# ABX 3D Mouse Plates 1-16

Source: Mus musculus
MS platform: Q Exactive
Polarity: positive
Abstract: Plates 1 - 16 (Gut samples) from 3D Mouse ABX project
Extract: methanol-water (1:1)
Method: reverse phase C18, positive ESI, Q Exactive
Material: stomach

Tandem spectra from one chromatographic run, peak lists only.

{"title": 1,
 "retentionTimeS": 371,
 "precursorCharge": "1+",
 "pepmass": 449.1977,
 "peaks": [[136.9317,0.167],[154.9419,0.459],[172.9526,0.862],[176.0328,0.014],[190.9631,0.257],[192.9586,0.021],[210.9680,0.436],[228.9790,0.418],[246.9895,0.074],[308.0913,0.014],[313.2050,0.028],[331.2157,0.021],[375.1606,0.054],[393.1719,0.056],[411.1853,0.019],[423.5048,0.014],[431.1888,0.092],[432.1903,0.019],[449.1984,1.000]]}

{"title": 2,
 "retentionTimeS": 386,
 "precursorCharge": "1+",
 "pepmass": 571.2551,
 "peaks": [[86.0967,0.034],[95.0855,0.023],[104.1072,0.234],[184.0738,0.078],[234.8504,0.020],[237.0573,0.024],[310.2397,0.025],[331.1380,0.079],[333.1536,0.117],[335.1675,1.000],[336.1704,0.130],[350.0044,0.021],[409.2063,0.136]]}

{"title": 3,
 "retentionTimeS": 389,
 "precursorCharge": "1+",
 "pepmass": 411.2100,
 "peaks": [[56.9653,0.078],[84.9600,0.440],[87.0368,0.054],[133.9036,0.063],[215.0966,0.073],[225.0810,0.078],[229.0754,0.212],[243.0909,0.509],[257.1060,0.232],[261.1027,0.126],[271.0849,0.419],[281.1354,0.106],[283.1223,0.121],[285.0999,0.105],[289.0953,0.074],[312.2342,0.063],[315.1635,0.128],[333.1739,0.386],[335.1896,0.074],[347.1917,0.081],[351.1851,0.468],[365.2007,1.000],[383.2122,0.145],[383.3563,0.062],[393.1956,0.854],[411.2080,0.551]]}

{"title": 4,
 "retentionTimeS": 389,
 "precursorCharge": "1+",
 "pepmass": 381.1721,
 "peaks": [[54.0311,0.037],[65.9874,0.041],[72.9378,0.047],[172.9901,0.053],[193.0310,0.065],[203.0005,0.065],[241.0532,0.096],[259.0633,0.289],[267.0663,0.049],[273.0792,1.000],[281.0843,0.075],[285.0768,0.056],[349.1476,0.208],[381.1736,0.287]]}

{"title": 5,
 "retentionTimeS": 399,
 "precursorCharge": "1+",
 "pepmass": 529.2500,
 "peaks": [[91.0712,0.057],[198.9749,1.000],[437.2055,0.725],[460.1764,0.064],[520.6246,0.068],[529.2527,0.275]]}

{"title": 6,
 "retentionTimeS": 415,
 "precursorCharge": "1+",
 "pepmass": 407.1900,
 "peaks": [[55.9350,0.015],[72.9374,0.022],[90.9478,0.031],[128.9635,0.016],[146.9740,0.020],[164.9997,0.016],[165.9715,0.014],[172.9898,0.011],[187.0058,0.015],[201.0365,0.015],[213.0361,0.010],[215.0536,0.013],[223.0414,0.018],[227.0545,0.016],[229.0514,0.010],[229.0714,0.012],[237.0581,0.023],[241.0511,0.040],[243.0667,0.014],[255.0654,0.027],[264.0815,0.019],[265.0869,0.010],[275.0725,0.022],[278.0962,0.022],[279.1045,0.011],[281.0995,0.040],[283.1163,0.031],[327.1048,0.011],[329.1201,0.081],[331.1357,0.151],[332.1509,0.020],[333.1515,1.000],[334.1544,0.117],[407.1893,0.054]]}

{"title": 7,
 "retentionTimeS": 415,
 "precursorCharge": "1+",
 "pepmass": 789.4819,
 "peaks": [[184.0735,0.024],[317.1791,1.000],[318.1825,0.061],[335.1896,0.202],[336.1928,0.019],[391.2163,0.221],[392.2198,0.020],[437.2203,0.034]]}

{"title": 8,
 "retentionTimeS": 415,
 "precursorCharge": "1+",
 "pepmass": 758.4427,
 "peaks": [[60.0813,0.024],[86.0966,0.109],[95.0855,0.010],[104.1072,0.011],[125.0001,0.037],[184.0736,1.000],[185.0773,0.010],[278.0973,0.013],[330.1284,0.014],[331.1360,0.016],[332.1428,0.066],[333.1515,0.658],[334.1544,0.060],[335.2582,0.033],[376.1698,0.018],[406.1802,0.012]]}

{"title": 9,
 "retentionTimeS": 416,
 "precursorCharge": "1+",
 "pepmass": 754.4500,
 "peaks": [[159.0907,0.046],[164.0757,0.055],[170.1743,0.053],[204.0078,0.073],[328.1497,0.313],[329.1575,1.000],[330.1577,0.100],[372.1776,0.063],[402.1874,0.355],[442.3774,0.052],[617.3836,0.052]]}

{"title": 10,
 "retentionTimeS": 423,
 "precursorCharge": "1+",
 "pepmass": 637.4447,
 "peaks": [[55.0271,0.032],[56.9760,0.027],[108.0077,0.028],[165.0876,0.048],[184.0737,0.071],[261.1467,0.048],[301.1783,0.166],[374.0388,0.035],[616.6810,0.039],[637.4464,1.000]]}

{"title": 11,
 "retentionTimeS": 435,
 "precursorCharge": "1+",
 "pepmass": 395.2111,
 "peaks": [[52.9636,0.011],[56.9653,0.020],[67.0545,0.014],[76.8785,0.012],[84.9599,0.996],[95.0854,0.014],[102.9704,0.121],[107.0855,0.015],[120.9807,0.022],[123.8789,0.012],[155.0105,0.018],[377.2008,1.000],[378.2046,0.072],[381.9508,0.018],[395.2110,0.118]]}

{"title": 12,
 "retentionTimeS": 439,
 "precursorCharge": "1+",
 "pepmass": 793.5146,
 "peaks": [[50.0658,0.011],[67.0551,0.017],[86.0966,0.025],[95.0858,0.015],[184.0736,0.060],[319.1947,0.924],[320.1981,0.059],[337.2055,1.000],[338.2087,0.074],[360.2209,0.028],[393.2316,0.382],[394.2381,0.061],[420.4009,0.016],[439.2374,0.062]]}

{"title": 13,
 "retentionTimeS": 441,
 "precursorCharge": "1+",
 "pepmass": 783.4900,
 "peaks": [[60.0812,0.015],[71.0862,0.014],[86.0967,0.136],[125.0002,0.062],[146.9823,0.017],[184.0737,1.000],[185.0772,0.044],[319.1947,0.785],[320.1985,0.076],[337.2056,0.829],[338.2094,0.078],[355.2178,0.016],[360.2246,0.023],[393.2323,0.346],[394.2368,0.041],[429.2065,0.078],[464.4270,0.016],[760.4659,0.013]]}

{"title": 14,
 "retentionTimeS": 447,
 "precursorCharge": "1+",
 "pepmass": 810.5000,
 "peaks": [[86.0971,0.136],[101.0495,0.038],[112.9930,0.034],[184.0737,1.000],[319.1948,0.384],[337.2054,0.550],[357.6808,0.043],[393.2354,0.080],[456.2275,0.157],[734.4785,0.043]]}

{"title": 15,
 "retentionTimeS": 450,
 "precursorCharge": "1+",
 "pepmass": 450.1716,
 "peaks": [[185.9980,1.000],[201.9934,0.351],[211.0040,0.253],[291.9780,0.240],[331.1736,0.289],[360.1769,0.457],[360.3249,0.868],[450.1686,0.268]]}

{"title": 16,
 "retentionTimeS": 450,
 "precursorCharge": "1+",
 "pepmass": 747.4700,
 "peaks": [[79.9371,0.045],[84.8803,0.048],[86.0964,0.058],[87.1003,0.047],[184.0733,0.445],[211.0483,0.050],[319.1955,0.288],[337.2053,0.327],[365.2011,0.306],[393.1953,1.000],[411.2060,0.095],[421.6995,0.059]]}

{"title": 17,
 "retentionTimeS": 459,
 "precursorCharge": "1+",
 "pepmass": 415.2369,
 "peaks": [[56.9654,0.018],[95.0854,0.015],[131.0011,0.018],[142.1252,0.015],[149.0125,0.037],[295.1938,0.181],[313.2052,1.000],[314.2079,0.058],[330.8037,0.017],[331.2161,0.514],[332.2198,0.023],[369.2321,0.106],[415.2370,0.069]]}

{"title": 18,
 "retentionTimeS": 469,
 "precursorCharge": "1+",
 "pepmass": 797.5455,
 "peaks": [[62.9212,0.013],[86.0969,0.023],[98.9454,0.015],[136.1810,0.015],[184.0738,0.079],[321.2108,0.445],[322.2137,0.029],[339.2212,1.000],[340.2257,0.061],[357.2328,0.032],[395.2466,0.252],[441.2531,0.115],[592.7509,0.015]]}

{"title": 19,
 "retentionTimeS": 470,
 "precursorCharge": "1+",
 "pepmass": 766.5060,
 "peaks": [[55.0547,0.031],[55.9349,0.097],[57.0703,0.035],[67.0547,0.029],[72.9375,0.085],[81.0702,0.075],[83.0859,0.023],[90.9480,0.109],[95.0859,0.024],[97.1010,0.025],[109.1012,0.024],[129.9713,0.031],[131.9875,0.023],[151.9769,0.047],[184.0737,0.206],[224.0503,0.025],[238.0657,0.118],[242.0608,0.030],[251.0736,0.032],[252.0798,0.144],[256.0760,0.116],[257.0835,0.027],[265.0882,0.027],[270.0906,0.041],[332.1441,0.044],[334.1595,0.134],[335.1689,0.117],[336.1748,1.000],[337.1825,0.402],[339.2901,0.451],[340.2916,0.035],[354.1880,0.048],[355.1942,0.314],[410.2114,0.242],[411.2181,0.144],[480.8869,0.026]]}

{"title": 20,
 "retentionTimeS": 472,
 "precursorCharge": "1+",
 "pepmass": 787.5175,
 "peaks": [[60.0812,0.017],[86.0966,0.098],[124.9996,0.052],[184.0736,1.000],[185.0769,0.107],[186.0780,0.018],[202.1256,0.012],[216.8801,0.010],[321.2102,0.133],[339.2212,0.300],[339.2579,0.019],[357.2327,0.011],[395.2484,0.069],[431.2268,0.017],[506.7078,0.013]]}

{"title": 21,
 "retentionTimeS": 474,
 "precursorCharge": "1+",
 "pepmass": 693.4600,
 "peaks": [[56.9494,0.050],[68.9086,0.053],[81.0699,0.049],[86.0177,0.055],[89.9574,0.050],[153.0205,0.066],[167.0368,0.074],[170.9957,0.070],[171.0312,0.067],[174.9906,0.247],[183.0319,0.087],[185.0113,0.129],[189.0063,0.743],[199.0261,0.077],[203.0217,0.283],[211.0275,0.071],[225.0422,0.132],[239.0584,0.217],[245.0306,0.065],[335.1530,0.073],[337.1674,1.000],[338.1700,0.122],[413.2206,0.069]]}

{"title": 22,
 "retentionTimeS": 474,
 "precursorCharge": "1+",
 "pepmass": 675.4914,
 "peaks": [[59.0498,0.049],[81.0703,0.054],[170.9820,0.042],[190.9003,0.050],[300.9554,0.049],[319.1942,1.000],[321.2113,0.410],[337.2054,0.988],[338.2094,0.076],[339.2205,0.738],[340.2244,0.065],[348.7829,0.047],[395.2492,0.095],[505.3153,0.047],[547.7068,0.061]]}

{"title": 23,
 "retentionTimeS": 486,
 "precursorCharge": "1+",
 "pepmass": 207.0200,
 "peaks": [[113.9639,0.026],[115.9643,1.000],[116.9722,0.053],[133.9749,0.380],[156.9911,0.037],[165.1136,0.025],[165.9913,0.060],[184.0019,0.127]]}

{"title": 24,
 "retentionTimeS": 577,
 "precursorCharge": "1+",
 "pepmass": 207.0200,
 "peaks": [[74.9376,0.011],[115.9642,1.000],[116.9722,0.041],[124.0871,0.019],[133.9749,0.385],[142.9758,0.010],[156.9910,0.048],[165.1139,0.053],[165.9913,0.060],[166.0973,0.011],[184.0018,0.109]]}

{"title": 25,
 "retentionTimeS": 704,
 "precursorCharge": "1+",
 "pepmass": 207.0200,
 "peaks": [[80.9482,0.079],[83.0607,0.027],[84.0447,0.011],[113.9637,0.054],[115.9643,1.000],[116.9722,0.031],[123.9649,0.014],[124.0871,0.129],[125.0715,0.016],[132.9760,0.016],[133.9748,0.326],[148.0875,0.069],[156.9917,0.026],[164.0809,0.013],[164.0937,0.015],[164.1187,0.012],[165.1020,0.025],[165.1142,0.131],[165.9915,0.056],[166.0979,0.084],[184.0023,0.092],[190.0975,0.023]]}

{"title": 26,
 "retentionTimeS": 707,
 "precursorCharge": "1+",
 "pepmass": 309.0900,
 "peaks": [[90.9769,0.014],[121.9664,0.042],[138.9929,0.038],[144.9825,0.017],[186.9930,0.041],[204.0197,0.037],[210.0092,0.052],[211.0036,0.015],[227.0359,0.143],[228.0195,0.105],[229.0149,0.123],[245.0463,0.020],[251.0357,0.042],[268.0621,1.000],[269.0657,0.043],[309.0886,0.083]]}
